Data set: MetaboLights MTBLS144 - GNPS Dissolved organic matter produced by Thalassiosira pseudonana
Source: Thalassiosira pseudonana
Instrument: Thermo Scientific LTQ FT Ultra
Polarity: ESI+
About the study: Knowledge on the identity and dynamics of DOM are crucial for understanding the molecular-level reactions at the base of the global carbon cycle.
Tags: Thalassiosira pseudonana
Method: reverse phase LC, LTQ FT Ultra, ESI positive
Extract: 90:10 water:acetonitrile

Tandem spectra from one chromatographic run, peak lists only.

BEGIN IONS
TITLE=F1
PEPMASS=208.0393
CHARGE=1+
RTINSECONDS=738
89.080 46
127.086 100
133.008 54
145.113 36
151.095 92
152.137 12
160.995 63
163.081 11
165.183 7
165.965 48
166.886 88
178.829 11
180.077 4
END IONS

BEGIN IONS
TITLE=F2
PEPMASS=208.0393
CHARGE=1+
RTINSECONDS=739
89.091 51
133.098 72
134.087 7
145.067 32
150.055 4
151.042 90
161.073 45
162.975 11
163.920 6
166.019 41
166.870 100
168.005 5
178.952 11
END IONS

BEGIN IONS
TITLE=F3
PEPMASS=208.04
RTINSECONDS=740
89.068 60
107.034 8
127.135 100
130.984 6
133.073 61
145.159 37
151.044 99
151.983 7
153.072 6
160.994 61
163.060 11
166.147 53
166.923 97
END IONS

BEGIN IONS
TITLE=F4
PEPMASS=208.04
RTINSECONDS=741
89.065 73
127.145 100
145.133 25
148.126 7
148.981 6
151.117 97
152.166 7
153.088 13
161.076 66
166.029 43
166.962 100
168.125 13
171.142 9
172.186 7
END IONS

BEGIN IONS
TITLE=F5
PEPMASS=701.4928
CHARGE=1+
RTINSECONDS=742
457.284 16
475.363 11
532.293 8
574.441 11
591.431 25
592.330 15
639.508 15
656.494 10
657.505 43
658.532 22
665.422 47
666.469 24
683.390 100
684.309 19
END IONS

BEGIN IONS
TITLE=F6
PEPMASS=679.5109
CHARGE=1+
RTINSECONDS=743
209.147 32
210.170 23
226.192 18
326.151 47
336.229 56
337.127 32
435.260 63
436.329 54
452.307 100
453.387 41
562.350 54
569.379 16
643.388 59
644.383 26
END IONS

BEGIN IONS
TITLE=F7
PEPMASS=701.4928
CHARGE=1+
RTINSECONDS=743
457.365 19
474.342 10
475.292 12
574.373 12
591.462 22
639.391 14
655.499 14
656.579 13
657.504 49
658.534 22
665.388 58
666.455 30
683.433 100
684.428 17
END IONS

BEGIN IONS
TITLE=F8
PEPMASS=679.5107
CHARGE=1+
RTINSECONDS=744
209.079 33
210.097 32
326.285 45
336.185 52
337.156 30
435.257 58
436.282 56
452.332 100
453.301 42
552.471 18
562.319 48
563.406 19
643.466 72
644.549 29
END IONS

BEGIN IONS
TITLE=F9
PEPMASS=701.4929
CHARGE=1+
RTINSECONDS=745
457.301 21
475.344 14
541.350 15
558.419 12
574.385 12
591.459 26
639.565 11
657.444 54
658.492 23
659.465 14
665.427 62
666.373 26
683.432 100
684.465 18
END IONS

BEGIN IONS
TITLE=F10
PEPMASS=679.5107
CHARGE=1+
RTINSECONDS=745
209.177 30
210.105 24
226.172 19
309.360 14
326.240 36
336.167 51
337.145 21
435.287 60
436.267 50
452.340 100
453.318 45
562.248 46
643.419 75
644.425 21
END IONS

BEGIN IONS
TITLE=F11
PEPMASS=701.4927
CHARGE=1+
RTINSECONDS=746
457.191 22
474.377 11
574.498 23
591.426 20
639.509 15
640.525 9
654.503 10
655.569 18
656.382 11
657.483 52
658.487 17
665.410 74
666.522 28
683.472 100
END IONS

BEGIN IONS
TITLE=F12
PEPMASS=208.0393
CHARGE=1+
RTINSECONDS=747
100.074 6
127.121 82
133.072 47
145.067 17
149.182 5
150.041 6
151.034 61
160.938 60
162.175 6
163.044 8
166.029 41
166.884 100
END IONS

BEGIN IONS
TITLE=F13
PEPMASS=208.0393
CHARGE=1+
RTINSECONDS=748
89.025 47
127.131 85
133.092 33
145.066 22
148.039 6
151.117 58
152.111 10
161.074 64
162.067 5
163.144 9
165.145 6
165.984 46
166.890 100
178.988 8
END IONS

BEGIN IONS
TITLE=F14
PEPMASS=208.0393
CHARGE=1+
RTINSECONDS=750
127.098 62
133.050 27
145.126 20
151.148 46
152.159 5
160.955 48
165.965 25
166.863 100
END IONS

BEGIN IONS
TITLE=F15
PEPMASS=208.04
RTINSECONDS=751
90.126 5
101.094 5
127.153 90
133.145 34
145.110 24
145.839 7
151.169 54
160.972 67
161.853 6
163.093 5
165.133 4
166.066 27
166.905 100
178.937 5
END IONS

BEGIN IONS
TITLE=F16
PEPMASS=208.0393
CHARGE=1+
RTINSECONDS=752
133.018 45
145.004 19
150.076 5
151.111 100
161.067 79
162.075 7
162.888 17
164.198 5
165.036 19
166.004 68
171.065 5
172.907 11
179.142 11
END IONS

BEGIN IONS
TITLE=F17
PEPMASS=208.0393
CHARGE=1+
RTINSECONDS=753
100.906 5
133.096 17
145.179 15
151.091 37
160.949 39
166.035 31
166.843 100
180.006 6
END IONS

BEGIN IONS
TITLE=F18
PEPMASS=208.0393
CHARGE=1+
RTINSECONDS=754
89.124 12
127.114 82
133.148 22
151.048 17
160.940 40
163.046 5
165.197 7
166.007 36
166.854 100
168.200 6
END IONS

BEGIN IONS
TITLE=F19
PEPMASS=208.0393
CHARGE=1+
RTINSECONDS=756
127.171 81
131.141 5
145.073 10
147.187 7
151.049 37
159.076 4
160.956 47
165.053 12
166.005 29
166.817 100
181.206 4
END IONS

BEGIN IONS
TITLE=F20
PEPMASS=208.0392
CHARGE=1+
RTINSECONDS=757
127.113 76
133.134 19
145.176 13
149.081 8
151.039 22
161.021 40
163.214 5
164.077 5
166.034 27
166.867 100
END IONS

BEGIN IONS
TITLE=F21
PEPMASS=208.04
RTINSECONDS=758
127.162 68
133.060 22
138.158 5
145.145 11
151.058 36
161.066 54
162.098 4
162.960 9
165.169 8
166.085 46
166.900 100
168.121 7
END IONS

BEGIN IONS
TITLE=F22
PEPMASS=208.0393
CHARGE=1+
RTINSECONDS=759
127.123 67
131.175 5
133.169 15
145.185 10
151.002 32
160.926 35
165.132 13
166.041 34
166.959 100
175.083 5
END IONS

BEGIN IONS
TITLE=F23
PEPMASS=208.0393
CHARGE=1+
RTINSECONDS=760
127.110 82
133.127 18
145.149 14
150.964 21
160.975 54
162.037 9
163.001 6
165.034 15
165.978 27
166.884 100
178.946 10
END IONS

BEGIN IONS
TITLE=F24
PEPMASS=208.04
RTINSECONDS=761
89.121 12
127.100 58
151.152 23
161.040 40
165.966 20
166.840 100
END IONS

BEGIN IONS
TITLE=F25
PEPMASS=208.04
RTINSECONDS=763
127.155 77
131.126 5
133.130 11
145.134 14
151.047 30
160.977 40
161.835 9
162.993 7
166.068 55
166.872 100
171.210 6
END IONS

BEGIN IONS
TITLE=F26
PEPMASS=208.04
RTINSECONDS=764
127.127 75
133.058 13
145.192 5
151.111 12
160.976 40
162.027 4
163.089 5
165.169 5
166.007 28
166.873 100
179.121 8
186.999 5
END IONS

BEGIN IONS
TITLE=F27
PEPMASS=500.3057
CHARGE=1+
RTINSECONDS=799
201.091 19
289.140 7
333.076 6
377.102 11
465.104 100
END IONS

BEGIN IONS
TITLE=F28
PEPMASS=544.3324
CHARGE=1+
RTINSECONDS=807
201.105 18
245.064 7
289.146 9
333.098 11
377.153 7
421.148 11
465.155 6
509.201 100
510.178 8
END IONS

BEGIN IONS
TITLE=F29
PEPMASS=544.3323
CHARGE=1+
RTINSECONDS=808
201.127 21
245.175 6
289.135 9
333.158 13
377.134 8
421.130 13
465.146 6
509.109 100
510.161 7
END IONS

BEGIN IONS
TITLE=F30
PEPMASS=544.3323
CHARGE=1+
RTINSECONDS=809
201.120 20
245.109 6
289.149 9
333.156 10
377.192 8
421.200 12
465.157 7
509.190 100
510.213 8
END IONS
